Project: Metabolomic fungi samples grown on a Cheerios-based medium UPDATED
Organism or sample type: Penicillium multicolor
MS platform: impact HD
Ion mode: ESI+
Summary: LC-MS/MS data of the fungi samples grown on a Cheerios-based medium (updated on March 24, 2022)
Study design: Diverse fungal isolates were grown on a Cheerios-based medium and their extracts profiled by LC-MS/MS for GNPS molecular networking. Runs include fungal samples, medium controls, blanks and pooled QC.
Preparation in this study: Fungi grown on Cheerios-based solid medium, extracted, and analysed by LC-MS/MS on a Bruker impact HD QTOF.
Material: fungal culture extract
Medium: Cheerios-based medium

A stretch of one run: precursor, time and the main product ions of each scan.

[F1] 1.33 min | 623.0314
strong (>30%): 540.0056 558.0172 623.0312
medium (5-30%): 331.9552 351.9573 393.9684 413.9771 415.9699 455.9876 457.9850 475.9921 477.9882 541.0068
weak (<5%): 269.9361 287.9449 373.9616 395.9663 559.0244

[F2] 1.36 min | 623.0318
strong (>30%): 477.9902 540.0057 623.0330
medium (5-30%): 289.9425 331.9516 351.9576 393.9700 413.9770 415.9728 455.9866 457.9819 475.9934 541.0107 558.0164
weak (<5%): 247.9321 287.9469 311.9479 333.9514 353.9563 478.9868 559.0191

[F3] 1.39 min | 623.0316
strong (>30%): 477.9890 540.0057 623.0318
medium (5-30%): 289.9442 331.9523 351.9598 393.9709 413.9755 415.9719 455.9858 475.9923 541.0068 558.0187
weak (<5%): 353.9537 411.9812 457.9829

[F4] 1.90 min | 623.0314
strong (>30%): 477.9877 540.0051 558.0167 623.0297
medium (5-30%): 289.9409 331.9530 351.9586 393.9692 413.9763 415.9728 455.9868 457.9832 475.9911 541.0104
weak (<5%): 290.9226 353.9541 373.9622 416.9586 478.9846 559.0199

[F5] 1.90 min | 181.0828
strong (>30%): 164.0163
medium (5-30%): 67.0530 97.0640 97.9671 109.0097 113.9626 121.0642 123.0780 136.0192 137.9667 165.0170
weak (<5%): 105.0689 120.0762 131.9735 148.0507

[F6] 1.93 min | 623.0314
strong (>30%): 540.0051 558.0160 623.0338
medium (5-30%): 289.9433 331.9534 351.9587 393.9693 413.9738 415.9706 455.9869 475.9923 477.9874 541.0097
weak (<5%): 269.9360 353.9563 391.9746 457.9823

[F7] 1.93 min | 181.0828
strong (>30%): 164.0157
medium (5-30%): 95.0864 97.9686 107.0465 109.0084 113.9631 123.0801 136.0190 165.0184
weak (<5%): 56.9418 65.0371 83.0486 93.0334 105.0447 106.0286 120.0792 121.0630 121.1035 137.0054

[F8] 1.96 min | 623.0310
strong (>30%): 477.9890 540.0044 558.0161 623.0326
medium (5-30%): 331.9539 393.9697 413.9748 415.9738 455.9871 457.9817 475.9939 541.0109
weak (<5%): 289.9433 291.9395 351.9572 353.9548 478.9872

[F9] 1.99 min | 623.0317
strong (>30%): 477.9900 540.0060 558.0162 623.0320
medium (5-30%): 289.9435 331.9536 351.9627 393.9706 413.9769 415.9745 455.9872 457.9810 475.9911 541.0080
weak (<5%): 269.9354 290.9281 349.9621 353.9523 373.9625 478.9904 559.0235

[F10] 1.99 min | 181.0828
strong (>30%): 164.0162
medium (5-30%): 91.0541 94.0624 97.9671 109.0095 113.9627 118.9387 119.0842 121.1036 123.0404 123.0791 131.9748 136.0197 137.0062 165.0191
weak (<5%): 95.0505 101.9491 133.0344 137.0971 138.0925 158.9692

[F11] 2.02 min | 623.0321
strong (>30%): 477.9897 540.0048 623.0308
medium (5-30%): 331.9521 351.9596 353.9533 393.9690 413.9774 415.9692 455.9892 457.9837 475.9943 541.0095 558.0174
weak (<5%): 125.9905 289.9457 395.9687

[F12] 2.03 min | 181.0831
strong (>30%): 164.0151
medium (5-30%): 94.0660 97.9696 109.0109 123.0431 123.0783 131.9710 136.0199 137.0079 165.0171
weak (<5%): 91.0517 113.9612 115.9777 118.9386 120.0425 135.0789 136.9517 137.0938

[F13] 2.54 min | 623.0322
strong (>30%): 477.9899 540.0066 623.0318
medium (5-30%): 289.9406 331.9536 393.9695 395.9674 413.9768 415.9724 455.9844 475.9940 541.0112 558.0151
weak (<5%): 329.9556 351.9622 371.9716 457.9838 478.9924

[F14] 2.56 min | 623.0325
strong (>30%): 477.9891 540.0054 623.0317
medium (5-30%): 289.9402 331.9529 351.9610 393.9715 413.9779 415.9718 455.9874 457.9835 475.9902 541.0080 558.0157
weak (<5%): 125.9909 269.9352 290.9285 478.9885

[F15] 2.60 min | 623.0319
strong (>30%): 477.9889 540.0056 623.0323
medium (5-30%): 331.9536 351.9641 393.9689 413.9774 415.9729 455.9848 457.9780 475.9935 541.0072 558.0157
weak (<5%): 289.9419 333.9508 559.0277

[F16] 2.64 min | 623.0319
strong (>30%): 477.9899 540.0064 623.0304
medium (5-30%): 289.9469 331.9544 351.9588 393.9711 413.9761 415.9713 455.9904 475.9912 541.0069 558.0149
weak (<5%): 353.9544 457.9796 559.0160

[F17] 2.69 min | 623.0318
strong (>30%): 477.9880 540.0050 623.0320
medium (5-30%): 331.9540 393.9705 413.9758 415.9717 455.9897 475.9965 541.0107 558.0165 559.0167
weak (<5%): 204.9717 289.9427 351.9614 373.9633

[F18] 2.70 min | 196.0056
strong (>30%): 122.0038 177.9995 178.0314 196.0057
medium (5-30%): 67.0505 91.0536 94.9953 103.0524 105.0315 106.0664 117.0617 123.0071 123.0808 133.1015 134.0570 134.9996 135.0429 149.9981 156.9632 159.0426 168.0152 178.9980

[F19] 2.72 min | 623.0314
strong (>30%): 477.9882 540.0052 623.0325
medium (5-30%): 289.9417 331.9547 351.9572 393.9703 413.9771 415.9692 455.9849 457.9835 475.9935 541.0087 558.0157
weak (<5%): 291.9351 352.9422 373.9653 395.9654 478.9837 519.9961

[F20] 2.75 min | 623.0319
strong (>30%): 540.0057 623.0324
medium (5-30%): 331.9559 351.9610 393.9718 413.9752 415.9708 455.9873 457.9823 475.9922 477.9881 541.0071 558.0145
weak (<5%): 289.9438 353.9581

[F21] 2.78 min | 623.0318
strong (>30%): 540.0048 623.0316
medium (5-30%): 329.9606 331.9557 353.9543 393.9702 413.9757 415.9745 455.9911 457.9804 475.9911 477.9891 541.0068 558.0162
weak (<5%): 290.9279 351.9581

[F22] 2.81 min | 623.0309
strong (>30%): 477.9868 540.0055 623.0319
medium (5-30%): 331.9533 393.9669 413.9754 415.9697 455.9881 475.9936 541.0079 558.0154
weak (<5%): 156.0112 290.9224 337.1178 341.1572 351.9574 395.9664 478.9905

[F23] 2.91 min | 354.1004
strong (>30%): 192.0105 210.0213
medium (5-30%): 102.0925 120.0790 123.0786 123.1164 145.0461 146.0571 159.0641 164.0159 193.0139 195.1021 202.1066 211.0242 216.1216
weak (<5%): 97.0666 109.0640 125.0229 137.0578 143.0948 175.1082 177.0568 181.0816 194.0101 207.0611 212.0163 223.0897 295.1525

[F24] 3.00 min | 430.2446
strong (>30%): 159.0639 216.1220
medium (5-30%): 95.0846 99.0449 102.0899 115.0375 123.0394 123.1154 153.0848 160.0720 170.0905 176.0916 179.1049 193.0822 202.1045 209.0760 210.0801 217.1234 219.1325 242.1387 271.1156
weak (<5%): 161.0542 173.0778 175.0237 177.0991 217.0873 218.1223 221.1124 247.0978 257.0242 325.1577 391.0349

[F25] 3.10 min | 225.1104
strong (>30%): 164.0164
medium (5-30%): 91.0533 109.0612 121.0985 123.0795 136.0227 149.0950 161.0976 165.0170 182.0247 185.0699
weak (<5%): 81.0689 97.0643 107.0460 107.0829 109.0104 111.0432 119.0435 130.9789 133.1020 149.0221 149.0630 164.0717 166.0125 181.1342 195.0074 207.0576 223.1345

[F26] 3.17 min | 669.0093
strong (>30%): 275.0003 345.0027 346.9984 364.9911
medium (5-30%): 136.0380 151.9645 153.9641 165.0613 169.9752 171.9739 177.0653 197.0793 209.0748 241.0029 276.0080 276.9958 295.1190 295.1530 305.0142 309.1288 323.1013 323.1434 339.1441 341.1561 343.9893 346.0055 348.0015 348.9941 351.1406 353.1553 366.9866 367.1786 383.0078 397.1892 399.1946 400.9681

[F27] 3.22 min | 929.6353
strong (>30%): 465.3210
medium (5-30%): 305.2115 317.2493 393.2798 411.2847 447.3083 448.3179 466.3196
weak (<5%): 299.2323 429.2886 449.3018 463.3103 467.3307

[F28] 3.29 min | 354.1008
strong (>30%): 192.0105 210.0211
medium (5-30%): 164.0160 177.0534 211.0218
weak (<5%): 107.0486 148.0754 212.0213

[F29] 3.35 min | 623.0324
strong (>30%): 540.0061 623.0318
medium (5-30%): 331.9536 393.9715 413.9770 415.9712 455.9845 457.9800 475.9931 477.9880 541.0105 558.0165
weak (<5%): 289.9443 351.9581 478.9951 559.0187

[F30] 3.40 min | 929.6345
strong (>30%): 465.3215 466.3246
medium (5-30%): 299.2374 429.2999 447.3104 448.3158 467.3266
weak (<5%): 305.2140 317.2458 411.2890

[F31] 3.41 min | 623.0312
strong (>30%): 540.0057 623.0324
medium (5-30%): 331.9549 351.9612 393.9703 413.9734 415.9705 455.9883 475.9945 477.9908 541.0062 558.0158
weak (<5%): 287.9475 289.9417 291.9410 323.1461 457.9835 478.9857 559.0200

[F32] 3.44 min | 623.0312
strong (>30%): 540.0043 623.0309
medium (5-30%): 331.9537 393.9683 413.9784 415.9720 455.9852 475.9920 477.9892 478.9892 541.0093 558.0173
weak (<5%): 269.9376 289.9379 291.9398 295.1486 353.9565 559.0202

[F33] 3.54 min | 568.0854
strong (>30%): 550.0740 551.0796 568.0894
medium (5-30%): 123.0410 279.1230 295.1520 532.0717 541.0821
weak (<5%): 135.0799 195.0992 197.0750 209.0780 227.0745 267.1237 281.1342 291.1252 293.1378 309.1325 528.0892 540.0870 552.0800

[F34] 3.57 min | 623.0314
strong (>30%): 540.0051 623.0329
medium (5-30%): 134.0959 289.9429 331.9539 351.9605 393.9714 413.9754 415.9727 455.9886 475.9934 477.9878 541.0071 558.0165
weak (<5%): 287.9482 323.1363 457.9822 559.0181

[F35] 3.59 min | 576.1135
strong (>30%): 310.0690 558.1034 559.1065
medium (5-30%): 209.0759 231.0285 249.0397 273.0747 282.0791 283.0601 301.0712 311.0733 328.0825 329.0682 487.1040 501.0874 511.0649 512.0970 526.0786 529.0763 540.0914 541.0980 560.1124 576.1181
weak (<5%): 123.0406 159.0443 197.0764 302.0765 330.0776 354.0599 483.0779 488.1026 499.0866 513.0856 527.0697 530.0760 531.0896

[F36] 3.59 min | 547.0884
strong (>30%): 455.0755 457.0905 473.0874 483.0747 485.0864 501.0851 510.0815 511.0700 528.0929 529.0818 530.0853 547.0923
medium (5-30%): 181.0855 187.0390 205.0515 233.0433 427.0791 429.0973 439.0816 445.0884 446.0977 456.0813 464.0738 465.0716 467.0754 474.0929 475.1039 482.0898 484.0916 486.0892 491.0985 500.0977 502.0873 503.1002 512.0803 519.0956

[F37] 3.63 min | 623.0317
strong (>30%): 540.0054 623.0309
medium (5-30%): 263.0532 289.9443 331.9518 393.9690 413.9747 415.9722 455.9881 457.9857 475.9936 477.9887 541.0076 558.0176 595.0853
weak (<5%): 327.0509 353.9529 478.9905

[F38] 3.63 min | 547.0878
strong (>30%): 527.1099 528.1089
medium (5-30%): 455.0746 457.1003 473.0831 481.0976 482.0917 483.0801 501.0845 509.0996 510.0858 511.0795 529.0940 545.1191
weak (<5%): 475.1044 485.0840 499.0673 530.0823 547.0951

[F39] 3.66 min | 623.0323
strong (>30%): 540.0051 623.0317
medium (5-30%): 289.9438 331.9522 351.9588 393.9698 413.9765 415.9717 455.9851 457.9815 475.9938 477.9885 541.0071 558.0167 595.0848
weak (<5%): 352.9482 353.9527 373.9630 478.9894

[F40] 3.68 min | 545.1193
strong (>30%): 527.1097 528.1112
medium (5-30%): 481.1030 482.1012 509.0993 510.0873 511.0867 529.1132 545.1195
weak (<5%): 483.0871
